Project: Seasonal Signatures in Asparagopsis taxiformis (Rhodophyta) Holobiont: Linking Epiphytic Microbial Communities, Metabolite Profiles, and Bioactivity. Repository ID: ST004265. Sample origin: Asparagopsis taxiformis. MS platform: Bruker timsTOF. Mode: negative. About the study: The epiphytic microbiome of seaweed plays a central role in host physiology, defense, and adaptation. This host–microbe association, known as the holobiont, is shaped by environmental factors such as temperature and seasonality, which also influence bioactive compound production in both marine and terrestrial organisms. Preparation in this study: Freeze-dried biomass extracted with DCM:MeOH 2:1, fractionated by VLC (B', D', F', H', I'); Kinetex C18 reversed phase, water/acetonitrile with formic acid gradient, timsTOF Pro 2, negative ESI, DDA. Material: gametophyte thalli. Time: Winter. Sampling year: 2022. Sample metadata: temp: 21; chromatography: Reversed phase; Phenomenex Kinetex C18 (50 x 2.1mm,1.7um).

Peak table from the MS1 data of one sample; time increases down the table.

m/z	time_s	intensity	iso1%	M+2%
668.6631	441	2.0e3	-	-
644.6205	441	2.0e3	-	-
642.5264	441	1.9e3	-	-
654.6497	441	1.8e3	-	-
404.7445	441	1.2e3	-	-
640.5287	442	2.2e3	-	-
796.4711	442	2.2e3	-	-
798.4686	442	2.0e3	-	-
716.5454	442	1.6e3	-	-
372.6729	442	1.6e3	-	-
736.5619	443	1.5e3	-	-
698.5335	443	1.3e3	-	-
370.6758	443	1.2e3	-	-
225.1864	444	4.6e3	-	-
576.7162	444	3.9e3	-	-
578.7137	444	2.8e3	-	-
574.7183	444	2.4e3	-	-
738.5657	444	1.1e3	-	-
221.1550	446	1.3e3	-	-
439.7608	447	4.1e3	-	-
441.7589	447	3.9e3	-	-
521.6675	447	3.3e3	-	-
519.6689	448	4.5e3	-	-
517.6718	448	3.7e3	-	-
653.3029	448	3.5e3	-	-
222.9155	448	1.4e3	-	-
213.1868	450	4.4e3	-	-
554.7486	450	2.9e3	-	-
562.7404	450	2.9e3	-	-
698.5176	452	3.0e3	-	-
634.6045	452	2.6e3	-	-
538.6645	452	2.3e3	-	-
464.6669	452	2.0e3	-	-
796.4536	452	1.7e3	-	-
536.6666	452	1.7e3	-	-
700.5159	452	1.6e3	-	-
630.6089	452	1.6e3	-	-
696.5191	453	4.5e3	-	-
542.7149	453	3.4e3	-	-
638.6547	453	3.3e3	-	-
636.6553	453	2.6e3	-	-
540.7163	453	2.5e3	-	-
632.6062	453	2.2e3	-	-
540.6627	453	1.6e3	-	-
636.6027	453	1.5e3	-	-
492.6759	453	1.4e3	-	-
652.9820	453	1.4e3	-	-
144.9650	454	1.8e3	-	-
322.7578	454	1.5e3	-	-
514.6561	456	2.5e3	-	-
516.6532	456	2.0e3	-	-
512.6577	456	1.7e3	-	-
800.7768	456	1.5e3	-	-
297.2443	457	2.2e3	-	-
798.7789	457	1.6e3	-	-
498.7418	458	3.6e3	-	-
496.7438	458	2.3e3	-	-
500.7395	458	2.1e3	-	-
890.3377	459	4.1e3	-	-
892.3365	459	3.6e3	-	-
301.0354	460	4.7e3	-	-
303.0332	460	4.5e3	-	-
888.3393	460	3.1e3	-	-
820.5070	460	1.6e3	-	-
822.5058	460	1.4e3	-	-
496.6887	461	3.3e3	-	-
564.5992	461	3.2e3	-	-
498.6873	461	2.6e3	-	-
554.6102	461	2.6e3	-	-
658.5392	461	1.4e3	-	-
332.7421	461	1.3e3	-	-
315.1977	462	2.6e3	-	-
510.7422	465	2.9e3	-	-
512.7382	465	1.8e3	-	-
508.7439	465	1.7e3	-	-
281.2490	466	1.4e3	-	-
244.9069	466	1.2e3	-	-
263.1661	469	3.3e3	-	-
357.2545	469	3.1e3	-	-
246.8987	469	1.5e3	-	-
221.1554	471	1.4e3	-	-
598.7579	472	4.6e3	-	-
602.7540	472	4.1e3	-	-
426.8873	472	3.5e3	-	-
276.9910	472	3.3e3	-	-
422.8917	472	3.1e3	-	-
274.9931	472	2.7e3	-	-
414.6841	472	1.4e3	-	-
674.5913	475	5.3e3	-	-
626.6448	475	5.2e3	-	-
586.6719	475	5.1e3	-	-
670.5950	475	4.8e3	-	-
630.6407	475	3.7e3	-	-
718.5784	475	2.8e3	-	-
624.6470	475	2.4e3	-	-
668.5967	475	2.1e3	-	-
676.5886	475	1.9e3	-	-
273.1500	477	4.3e3	-	-
740.5648	477	3.1e3	-	-
734.5701	477	1.7e3	-	-
510.7586	478	4.6e3	-	-
594.5643	479	5.5e3	-	-
592.5664	479	5.0e3	-	-
514.7554	479	4.5e3	-	-
596.5620	479	4.0e3	-	-
694.5040	479	3.2e3	-	-
764.4284	481	4.2e3	-	-
768.4240	481	4.2e3	-	-
736.4505	481	4.1e3	-	-
692.5031	481	4.0e3	-	-
738.4490	481	4.0e3	-	-
678.4862	481	3.9e3	-	-
690.5024	481	3.6e3	-	-
724.4349	481	3.2e3	-	-
714.4444	481	3.2e3	-	-
414.7490	481	3.0e3	-	-
412.7503	481	2.8e3	-	-
494.6747	481	2.4e3	-	-
740.4475	481	2.3e3	-	-
734.4529	481	2.2e3	-	-
762.4306	481	1.9e3	-	-
118.9270	481	1.8e3	-	-
130.9443	481	1.7e3	-	-
284.7416	483	4.0e3	-	-
288.7386	483	3.9e3	-	-
416.7627	483	3.7e3	-	-
414.7644	483	3.7e3	-	-
242.8305	483	1.5e3	-	-
602.7710	484	3.4e3	-	-
600.7719	484	2.4e3	-	-
604.7695	484	2.2e3	-	-
426.9047	485	4.1e3	-	-
277.2182	485	3.6e3	-	-
424.9068	485	1.9e3	-	-
428.9030	485	1.8e3	-	-
279.0070	485	1.6e3	-	-
277.0088	485	1.6e3	-	-
488.3180	486	2.1e3	-	-
624.6161	487	1.7e3	-	-
489.2769	488	4.1e3	-	-
626.6150	488	2.0e3	-	-
136.8778	490	1.9e3	-	-
453.2051	492	2.1e3	-	-
332.7426	492	2.0e3	-	-
330.7439	492	2.0e3	-	-
327.1978	492	1.9e3	-	-
513.2264	492	1.5e3	-	-
666.0614	494	4.3e3	-	-
734.5728	494	1.6e3	-	-
329.2122	495	3.3e3	-	-
642.6614	496	3.5e3	-	-
644.6603	496	3.1e3	-	-
138.8755	498	2.3e3	-	-
301.1606	499	3.7e3	-	-
652.5296	499	3.0e3	-	-
654.5278	499	2.6e3	-	-
650.5329	499	2.5e3	-	-
443.1422	503	2.2e3	-	-
345.2841	503	1.4e3	-	-
303.2339	506	2.4e3	-	-
511.3284	507	1.8e3	-	-
802.4798	512	5.3e3	-	-
738.5656	512	4.5e3	-	-
800.4812	512	4.3e3	-	-
736.5685	512	4.0e3	-	-
804.4781	512	3.4e3	-	-
798.4834	512	3.2e3	-	-
329.2129	516	2.3e3	-	-
369.2812	516	1.4e3	-	-
343.2682	517	2.2e3	-	-
403.2891	517	1.2e3	-	-
134.9733	518	2.0e3	-	-
331.2933	518	2.0e3	-	-
116.9726	520	1.3e3	-	-
484.3063	522	5.6e3	-	-
525.3437	522	4.0e3	33	-
429.2478	522	3.7e3	-	-
454.9808	523	5.6e3	-	-
469.2385	523	1.7e3	-	-
286.7407	523	1.6e3	-	-
127.0016	523	1.2e3	-	-
332.8961	525	2.7e3	-	-
489.2695	525	1.7e3	-	-
334.3118	526	4.1e3	-	-
522.3823	526	2.5e3	-	-
365.2192	526	2.2e3	-	-
118.9268	526	1.3e3	-	-
465.3082	526	1.2e3	-	-
341.2703	528	3.2e3	-	-
481.3329	528	2.3e3	-	-
270.2523	528	1.6e3	-	-
534.3031	529	5.4e3	-	-
534.3813	529	2.0e3	-	-
350.3073	531	5.2e3	-	-
428.3387	531	5.0e3	36	-
368.3177	531	1.9e3	-	-
554.8041	532	4.8e3	-	-
552.8067	532	3.7e3	-	-
556.8025	532	3.1e3	-	-
116.9725	532	1.4e3	-	-
467.2320	533	4.7e3	-	-
323.2212	537	4.5e3	-	-
561.4383	537	4.2e3	-	-
729.6255	537	3.5e3	62	-
337.2362	537	3.3e3	-	-
672.2936	537	3.2e3	-	-
295.2264	537	2.9e3	-	-
425.1857	537	1.7e3	-	-
786.5031	539	4.8e3	-	-
788.5003	539	4.8e3	-	-
790.4980	539	3.4e3	-	-
784.5048	539	3.0e3	-	-
355.3223	539	1.7e3	-	-
688.3165	539	1.6e3	-	-
476.2766	539	1.5e3	-	-
465.2247	542	2.4e3	-	-
681.3214	542	1.2e3	-	-
411.1699	543	2.4e3	-	-
496.2822	543	1.3e3	-	-
501.0690	544	2.2e3	-	-
172.9583	544	2.0e3	-	-
640.3035	544	1.8e3	-	-
521.2211	544	1.5e3	-	-
409.4050	544	1.4e3	-	-
365.2648	544	1.4e3	-	-
477.3590	546	5.3e3	-	-
489.3015	548	5.2e3	35	-
489.1902	548	4.5e3	33	-
666.3037	548	1.2e3	-	-
154.9476	549	1.9e3	-	-
118.9265	549	1.4e3	-	-
702.3310	549	1.3e3	-	-
723.4996	549	1.0e3	-	-
487.1927	551	4.0e3	-	-
468.2297	553	3.5e3	49	-
262.8388	553	1.3e3	-	-
471.2257	553	1.2e3	-	-
236.9165	556	4.7e3	-	-
455.2725	558	3.3e3	-	-
599.5446	558	2.6e3	-	-
343.1921	560	4.5e3	-	-
401.2916	560	3.7e3	-	-
221.1549	560	2.3e3	-	-
679.1031	560	1.5e3	-	-
307.2648	562	3.1e3	-	-
238.9127	562	1.9e3	-	-
447.2375	563	3.5e3	-	-
383.1756	563	1.1e3	-	-
575.1426	565	3.1e3	-	-
299.0273	565	2.9e3	-	-
555.3909	565	1.8e3	-	-
127.0014	567	1.8e3	-	-
282.2807	569	2.1e3	-	-
525.2115	569	1.7e3	-	-
294.1794	569	1.2e3	-	-
507.3695	571	3.5e3	-	-
305.2491	571	3.4e3	-	-
172.9107	571	1.6e3	-	-
776.4337	572	4.6e3	50	-
297.2792	572	4.3e3	-	-
701.4420	572	3.4e3	52	-
411.2580	572	3.1e3	-	-
652.2866	572	2.8e3	-	-
836.4552	572	2.1e3	-	-
448.2402	572	1.4e3	-	-
822.4388	574	3.3e3	47	-
812.4099	574	2.5e3	-	-
720.2955	576	3.5e3	-	-
323.2595	576	2.1e3	-	-
328.2867	576	1.8e3	-	-
631.2902	576	1.2e3	-	-
395.3178	578	4.0e3	-	-
653.4301	579	2.8e3	47	-
473.2726	579	1.9e3	-	-
633.2878	579	1.6e3	-	-
625.5602	581	3.6e3	-	-
236.1062	581	1.5e3	-	-
421.2817	583	2.1e3	-	-
381.3742	583	1.8e3	-	-
237.0989	583	1.3e3	-	-
537.3955	584	1.4e3	-	-
536.2962	586	1.6e3	-	-
563.2485	586	1.5e3	-	-
496.2832	587	4.4e3	30	-
435.2968	587	1.8e3	-	-
677.2826	587	1.7e3	-	-
441.2631	589	5.5e3	-	-
476.2764	589	4.5e3	32	-
556.3026	589	4.0e3	-	-
782.3986	589	3.5e3	39	-
680.3187	589	3.4e3	-	-
332.2968	589	3.4e3	-	-
746.4238	589	3.2e3	55	-
666.3043	589	2.3e3	-	-
792.4281	589	2.1e3	-	-
806.4444	589	2.1e3	65	-
678.2783	589	2.0e3	-	-
345.0163	589	1.3e3	-	-
138.9401	589	1.3e3	-	-
488.2579	591	3.9e3	-	-
405.0377	591	3.8e3	-	-
612.2720	591	3.2e3	-	-
423.4211	591	2.9e3	-	-
305.0041	591	2.2e3	-	-
448.2436	591	2.2e3	-	-
679.2770	591	1.7e3	-	-
468.2500	591	1.5e3	-	-
282.2807	591	1.5e3	-	-
681.2978	593	5.0e3	-	-
365.3428	593	3.7e3	-	-
391.0216	593	2.9e3	-	-
555.2674	593	2.5e3	-	-
655.4249	593	1.2e3	-	-
731.4473	596	2.7e3	-	-
429.2134	598	1.8e3	-	-
481.3028	602	2.6e3	-	-
720.3207	602	1.9e3	-	-
236.1055	602	1.4e3	-	-
445.3687	604	5.4e3	42	-
773.4400	604	2.4e3	-	-
442.2652	604	2.1e3	-	-
220.1472	604	1.7e3	-	-
246.8259	604	1.3e3	-	-
239.0601	606	3.2e3	-	-
771.4417	606	2.2e3	-	-
556.2698	606	1.2e3	-	-
313.0789	608	3.7e3	-	-
489.3822	608	1.3e3	-	-
124.9244	610	5.5e3	-	-
126.9223	610	5.1e3	-	-
621.1757	610	4.0e3	-	-
645.2201	610	3.5e3	-	-
629.2065	610	3.1e3	-	-
633.2023	610	3.0e3	-	-
619.1766	610	2.4e3	-	-
466.3100	610	1.3e3	-	-
720.2955	612	4.8e3	-	-
328.2860	612	3.5e3	-	-
734.3095	612	2.2e3	-	-
626.2712	613	2.4e3	-	-
815.5438	613	1.8e3	-	-
843.5839	613	1.7e3	-	-
393.3744	613	1.7e3	-	-
465.3076	615	4.1e3	-	-
839.5881	615	3.0e3	64	-
818.3084	617	3.1e3	38	-
406.2889	617	2.8e3	-	-
311.2961	617	2.4e3	-	-
832.3238	619	5.4e3	36	-
182.9889	621	4.3e3	-	-
391.0215	621	2.2e3	-	-
517.2814	621	1.5e3	-	-
351.2034	623	4.4e3	29	-
476.2756	623	2.4e3	-	-
332.2945	623	2.3e3	-	-
405.0365	623	1.7e3	-	-
496.2823	623	1.7e3	-	-
678.2783	623	1.6e3	-	-
556.2682	623	1.3e3	-	-
751.5376	625	2.0e3	-	-
677.2791	625	1.7e3	-	-
297.2804	627	4.9e3	-	-
367.2625	627	2.2e3	-	-
468.2348	627	1.1e3	-	-
681.4119	628	4.8e3	-	-
451.4524	628	1.6e3	-	-
671.5104	628	1.5e3	-	-
776.4320	628	1.2e3	-	-
297.0473	630	4.2e3	-	-
406.2889	630	1.6e3	-	-
1207.7660	630	1.5e3	-	-
378.2957	630	1.4e3	-	-
480.3778	630	1.2e3	-	-
581.3586	632	5.2e3	-	-
461.3634	632	2.8e3	-	-
144.9649	632	2.1e3	-	-
790.4490	632	1.9e3	-	-
276.8751	632	1.7e3	-	-
365.2652	634	4.5e3	28	-
736.2896	634	3.0e3	-	-
685.5258	634	2.2e3	-	-
662.3274	634	1.6e3	-	-
469.2297	634	1.4e3	-	-
242.8303	634	1.3e3	-	-
813.5276	636	4.1e3	58	51
747.5288	636	3.7e3	52	-
737.4962	636	3.0e3	-	-
695.4741	636	2.1e3	-	-
715.4220	636	1.5e3	-	-
328.2864	638	4.1e3	-	-
727.4176	638	3.5e3	-	-
729.4342	638	2.9e3	-	-
687.5049	638	2.6e3	-	-
642.5110	638	2.5e3	-	-
724.4564	638	2.5e3	-	-
311.2964	638	1.9e3	-	-
801.5718	638	1.7e3	-	-
433.2633	638	1.7e3	-	-
582.3589	638	1.6e3	-	-
357.0151	638	1.3e3	-	-
